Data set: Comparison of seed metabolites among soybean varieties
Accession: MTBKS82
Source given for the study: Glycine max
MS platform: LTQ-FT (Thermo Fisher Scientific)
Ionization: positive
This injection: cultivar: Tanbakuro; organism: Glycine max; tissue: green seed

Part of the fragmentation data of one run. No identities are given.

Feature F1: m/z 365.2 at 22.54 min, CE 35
257.3 = 0.022
283.3 = 0.022
301.2 = 0.292
302.2 = 0.021
319.2 = 0.336
320.3 = 0.024
329.1 = 1.000
330.2 = 0.065
347.2 = 0.156

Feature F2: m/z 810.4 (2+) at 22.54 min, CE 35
308.3 = 0.058
666.1 = 0.283
667.1 = 0.064
679.9 = 0.518
680.5 = 0.647
681.5 = 0.073
722.7 = 0.288
727.9 = 0.118
736.4 = 1.000
737.1 = 0.908
738.2 = 0.107
788.2 = 0.298
789.1 = 0.057
793.3 = 0.143
794.4 = 0.093
994.4 = 0.098
1065.5 = 0.141
1066.5 = 0.112
1164.7 = 0.360
1165.6 = 0.184
1221.6 = 0.168
1222.8 = 0.075

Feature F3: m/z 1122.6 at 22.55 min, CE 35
421.3 = 0.151
422.5 = 0.057
439.3 = 0.299
440.4 = 0.048
457.2 = 0.498
458.4 = 0.069
597.4 = 0.066
615.3 = 0.567
616.3 = 0.124
633.3 = 0.067
783.0 = 0.068
794.8 = 0.135
795.6 = 0.042
959.1 = 0.048
975.1 = 0.469
976.2 = 0.131
994.6 = 0.072
1037.7 = 0.044
1065.6 = 1.000
1066.8 = 0.344
1105.7 = 0.327
1106.9 = 0.126

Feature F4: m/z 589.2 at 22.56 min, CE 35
175.2 = 0.281
199.1 = 0.026
201.1 = 0.109
259.1 = 0.033
261.2 = 0.029
291.2 = 0.118
292.2 = 0.045
311.3 = 0.135
315.3 = 0.027
323.2 = 0.940
324.4 = 0.147
325.3 = 1.000
326.2 = 0.128
341.1 = 0.065
365.2 = 0.027
413.4 = 0.026
523.2 = 0.037
541.2 = 0.078
559.1 = 0.115
570.4 = 0.025
571.3 = 0.028
574.3 = 0.028

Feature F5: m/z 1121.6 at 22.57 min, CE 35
399.5 = 0.028
421.5 = 0.119
439.2 = 0.156
457.3 = 0.303
597.4 = 0.054
615.3 = 0.352
665.4 = 0.029
666.2 = 0.044
782.9 = 0.066
794.8 = 0.115
811.2 = 0.028
863.6 = 0.046
966.9 = 0.031
969.7 = 0.026
975.1 = 0.285
994.6 = 0.125
1037.8 = 0.073
1045.6 = 0.053
1065.7 = 1.000
1102.4 = 0.114
1103.5 = 0.073
1105.7 = 0.214

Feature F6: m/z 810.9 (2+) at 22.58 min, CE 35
308.3 = 0.036
666.1 = 0.162
667.0 = 0.049
680.1 = 0.651
681.1 = 0.127
722.7 = 0.208
723.5 = 0.036
727.8 = 0.065
736.6 = 1.000
737.6 = 0.200
787.9 = 0.138
788.6 = 0.121
793.2 = 0.066
794.1 = 0.034
994.5 = 0.042
1065.5 = 0.095
1066.6 = 0.045
1164.5 = 0.188
1165.5 = 0.129
1166.6 = 0.046
1221.6 = 0.094
1222.8 = 0.070

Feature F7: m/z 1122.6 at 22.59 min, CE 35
421.4 = 0.090
439.4 = 0.128
457.2 = 0.255
458.2 = 0.058
597.4 = 0.043
615.3 = 0.311
616.4 = 0.047
633.3 = 0.030
782.9 = 0.045
794.7 = 0.079
863.7 = 0.041
969.8 = 0.042
975.0 = 0.215
976.1 = 0.052
994.6 = 0.156
995.8 = 0.073
1037.7 = 0.066
1065.7 = 1.000
1066.7 = 0.463
1103.4 = 0.032
1105.7 = 0.323
1106.8 = 0.137

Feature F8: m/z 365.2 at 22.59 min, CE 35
257.2 = 0.021
283.4 = 0.022
301.1 = 0.332
302.2 = 0.041
319.1 = 0.351
320.2 = 0.032
329.0 = 1.000
330.0 = 0.100
347.0 = 0.206

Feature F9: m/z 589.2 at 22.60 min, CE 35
175.1 = 0.297
199.4 = 0.043
201.2 = 0.032
241.2 = 0.047
255.2 = 0.155
291.2 = 0.132
292.3 = 0.035
293.2 = 0.053
311.2 = 0.120
323.2 = 0.759
324.5 = 0.196
325.3 = 1.000
326.4 = 0.084
335.3 = 0.037
341.0 = 0.037
365.3 = 0.035
389.2 = 0.032
522.9 = 0.039
541.3 = 0.114
553.1 = 0.041
559.2 = 0.121
571.1 = 0.076

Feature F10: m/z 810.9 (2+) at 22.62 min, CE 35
308.2 = 0.034
666.1 = 0.187
667.1 = 0.037
680.1 = 0.596
681.2 = 0.121
722.7 = 0.145
723.6 = 0.055
728.1 = 0.056
736.6 = 1.000
737.6 = 0.158
787.9 = 0.105
788.6 = 0.091
793.3 = 0.063
794.1 = 0.031
994.5 = 0.049
1065.6 = 0.089
1066.5 = 0.042
1164.6 = 0.207
1165.6 = 0.104
1166.6 = 0.049
1221.7 = 0.088
1222.7 = 0.075

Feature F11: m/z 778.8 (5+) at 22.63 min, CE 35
755.1 = 0.038
756.7 = 0.038
759.1 = 0.052
759.8 = 0.104
760.7 = 0.040
761.5 = 0.053
766.3 = 0.037
899.1 = 0.047
916.4 = 0.043
927.1 = 0.041
931.0 = 0.198
934.1 = 0.058
937.0 = 0.083
937.8 = 0.042
941.5 = 0.081
944.3 = 0.085
945.4 = 0.229
946.3 = 0.065
948.7 = 1.000
949.4 = 0.874
956.0 = 0.547
957.2 = 0.058

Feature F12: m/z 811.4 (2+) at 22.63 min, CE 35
308.3 = 0.048
666.1 = 0.241
667.0 = 0.063
679.9 = 0.552
680.7 = 0.464
722.6 = 0.199
723.6 = 0.081
727.8 = 0.118
736.4 = 0.889
737.1 = 1.000
787.9 = 0.132
788.6 = 0.149
793.2 = 0.090
794.0 = 0.052
994.6 = 0.053
1065.6 = 0.112
1066.6 = 0.069
1164.6 = 0.300
1165.7 = 0.175
1166.7 = 0.057
1221.6 = 0.105
1222.7 = 0.071

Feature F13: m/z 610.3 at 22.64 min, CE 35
195.2 = 0.118
196.1 = 0.032
236.2 = 0.084
365.1 = 0.144
366.2 = 0.056
368.3 = 0.107
395.4 = 0.038
396.3 = 0.052
397.3 = 0.871
398.3 = 0.241
399.3 = 0.051
434.3 = 0.029
435.7 = 0.042
436.3 = 0.105
448.3 = 1.000
449.4 = 0.216
450.3 = 0.032
577.4 = 0.224
578.4 = 0.060
579.4 = 0.028
591.3 = 0.028
592.4 = 0.053

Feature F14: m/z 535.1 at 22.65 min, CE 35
287.1 = 1.000
288.2 = 0.123
517.0 = 0.020

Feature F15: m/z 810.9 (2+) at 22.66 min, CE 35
308.3 = 0.031
665.9 = 0.074
666.6 = 0.125
679.4 = 0.035
680.1 = 0.640
681.1 = 0.151
722.6 = 0.178
723.6 = 0.060
727.8 = 0.065
736.6 = 1.000
737.7 = 0.193
788.2 = 0.141
789.2 = 0.056
793.7 = 0.075
1065.5 = 0.084
1066.6 = 0.044
1164.6 = 0.211
1165.6 = 0.111
1166.7 = 0.032
1221.6 = 0.084
1222.6 = 0.076
1223.6 = 0.034

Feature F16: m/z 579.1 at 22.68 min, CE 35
177.0 = 0.931
195.2 = 0.284
203.2 = 0.156
247.3 = 0.220
276.3 = 0.142
287.1 = 0.167
367.3 = 1.000
368.3 = 0.234
385.1 = 0.696
410.9 = 0.197
425.3 = 0.358
426.2 = 0.147
433.4 = 0.619
437.2 = 0.213
547.5 = 0.509
549.7 = 0.260
550.8 = 0.330
555.7 = 0.237
560.5 = 0.151
561.1 = 0.978
562.2 = 0.298
569.4 = 0.228

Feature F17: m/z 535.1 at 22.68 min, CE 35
285.1 = 0.021
287.1 = 1.000
288.2 = 0.129
517.1 = 0.024

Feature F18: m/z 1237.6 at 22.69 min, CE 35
363.2 = 0.096
383.4 = 0.081
405.5 = 0.117
414.2 = 0.183
423.4 = 0.365
440.4 = 0.172
441.3 = 0.243
445.1 = 0.074
457.4 = 0.068
581.6 = 0.917
590.9 = 0.086
599.2 = 0.447
617.2 = 0.458
737.1 = 0.163
797.0 = 0.179
898.8 = 0.079
911.1 = 0.094
913.3 = 0.070
924.2 = 0.074
1008.7 = 0.093
1091.3 = 1.000
1190.7 = 0.141

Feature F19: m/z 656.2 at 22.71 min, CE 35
207.1 = 1.000
331.2 = 0.027
332.2 = 0.024
397.0 = 0.046
415.1 = 0.250
432.8 = 0.028
441.0 = 0.165
489.5 = 0.028
608.5 = 0.026
610.7 = 0.036
621.0 = 0.797
637.3 = 0.026
638.1 = 0.063
638.8 = 0.043

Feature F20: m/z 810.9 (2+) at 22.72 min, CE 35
665.8 = 0.135
666.6 = 0.135
680.1 = 0.872
681.0 = 0.227
682.0 = 0.044
722.7 = 0.253
727.8 = 0.089
736.4 = 1.000
737.1 = 0.876
738.1 = 0.051
788.1 = 0.205
789.2 = 0.051
792.8 = 0.063
793.7 = 0.094
994.6 = 0.040
1065.5 = 0.133
1066.6 = 0.069
1164.7 = 0.311
1165.7 = 0.158
1166.6 = 0.048
1221.6 = 0.131
1222.6 = 0.098

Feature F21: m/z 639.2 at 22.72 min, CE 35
181.2 = 0.070
207.2 = 1.000
395.2 = 0.047
397.1 = 0.065
413.2 = 0.058
415.0 = 0.465
423.4 = 0.043
427.3 = 0.112
441.2 = 0.055
473.2 = 0.069
491.3 = 0.059
509.1 = 0.045
541.2 = 0.045
548.9 = 0.056
579.0 = 0.049
595.5 = 0.042
606.6 = 0.046
607.4 = 0.123
608.3 = 0.088
613.4 = 0.118
619.5 = 0.081
620.8 = 0.343

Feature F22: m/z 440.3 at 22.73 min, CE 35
145.1 = 0.058
163.0 = 0.119
199.0 = 0.027
207.2 = 0.034
217.0 = 0.083
223.0 = 0.045
225.2 = 0.062
237.2 = 0.028
241.1 = 0.118
243.2 = 0.131
255.2 = 0.054
259.0 = 0.535
273.2 = 0.089
277.0 = 0.165
295.0 = 1.000
312.9 = 0.060
404.8 = 0.051
422.6 = 0.033

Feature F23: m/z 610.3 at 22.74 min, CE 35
174.2 = 0.041
195.1 = 0.161
224.3 = 0.029
236.3 = 0.092
348.2 = 0.035
365.2 = 0.130
366.3 = 0.051
368.2 = 0.150
395.3 = 0.036
396.5 = 0.088
397.3 = 0.958
398.3 = 0.307
399.4 = 0.048
436.2 = 0.120
437.1 = 0.039
448.3 = 1.000
449.3 = 0.256
450.4 = 0.039
577.3 = 0.271
578.2 = 0.090
591.4 = 0.036
592.3 = 0.029

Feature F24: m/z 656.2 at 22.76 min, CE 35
207.2 = 1.000
331.2 = 0.037
397.1 = 0.103
414.6 = 0.052
415.2 = 0.246
432.7 = 0.064
440.9 = 0.159
579.2 = 0.030
620.4 = 0.083
621.0 = 0.951
638.5 = 0.091

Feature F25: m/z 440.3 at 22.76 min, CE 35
127.1 = 0.028
145.1 = 0.070
163.0 = 0.132
180.8 = 0.021
199.1 = 0.027
207.3 = 0.026
217.1 = 0.089
223.2 = 0.033
225.3 = 0.063
237.2 = 0.047
240.6 = 0.025
241.2 = 0.097
243.2 = 0.134
255.1 = 0.040
259.0 = 0.475
273.1 = 0.083
277.0 = 0.192
295.0 = 1.000
312.2 = 0.023
313.0 = 0.045
405.0 = 0.041
422.6 = 0.021

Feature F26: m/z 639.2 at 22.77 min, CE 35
181.2 = 0.065
207.1 = 1.000
353.2 = 0.024
364.1 = 0.041
397.2 = 0.048
415.1 = 0.122
423.2 = 0.022
428.8 = 0.029
440.8 = 0.051
566.4 = 0.021
596.4 = 0.029
607.3 = 0.115
608.4 = 0.033
613.4 = 0.036
619.3 = 0.025
620.2 = 0.055
621.1 = 0.299

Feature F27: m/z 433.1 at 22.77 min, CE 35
127.1 = 0.045
138.2 = 0.022
181.1 = 0.344
235.2 = 0.055
270.0 = 0.027
271.2 = 0.098
293.3 = 0.055
295.0 = 0.025
329.2 = 0.022
378.9 = 0.026
396.4 = 0.021
397.0 = 0.228
414.0 = 0.083
415.0 = 1.000
416.5 = 0.033

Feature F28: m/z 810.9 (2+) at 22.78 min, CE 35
308.1 = 0.049
666.1 = 0.208
680.1 = 0.605
681.1 = 0.150
722.7 = 0.181
727.6 = 0.040
728.5 = 0.041
736.7 = 1.000
737.5 = 0.253
788.1 = 0.201
788.9 = 0.056
793.5 = 0.074
994.5 = 0.037
995.7 = 0.035
1065.6 = 0.083
1066.5 = 0.053
1164.6 = 0.215
1165.6 = 0.079
1166.7 = 0.040
1221.6 = 0.104
1222.7 = 0.070
1223.7 = 0.033

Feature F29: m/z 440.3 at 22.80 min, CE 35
145.1 = 0.051
162.9 = 0.151
217.1 = 0.098
222.9 = 0.038
225.2 = 0.069
237.1 = 0.032
241.2 = 0.097
243.2 = 0.116
255.2 = 0.034
259.0 = 0.465
273.0 = 0.098
276.9 = 0.157
294.9 = 1.000
295.9 = 0.028
312.9 = 0.036
404.8 = 0.045
422.7 = 0.026

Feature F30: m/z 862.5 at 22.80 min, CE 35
259.0 = 0.052
295.0 = 0.113
427.0 = 0.031
440.2 = 1.000
776.2 = 0.047
776.8 = 0.029
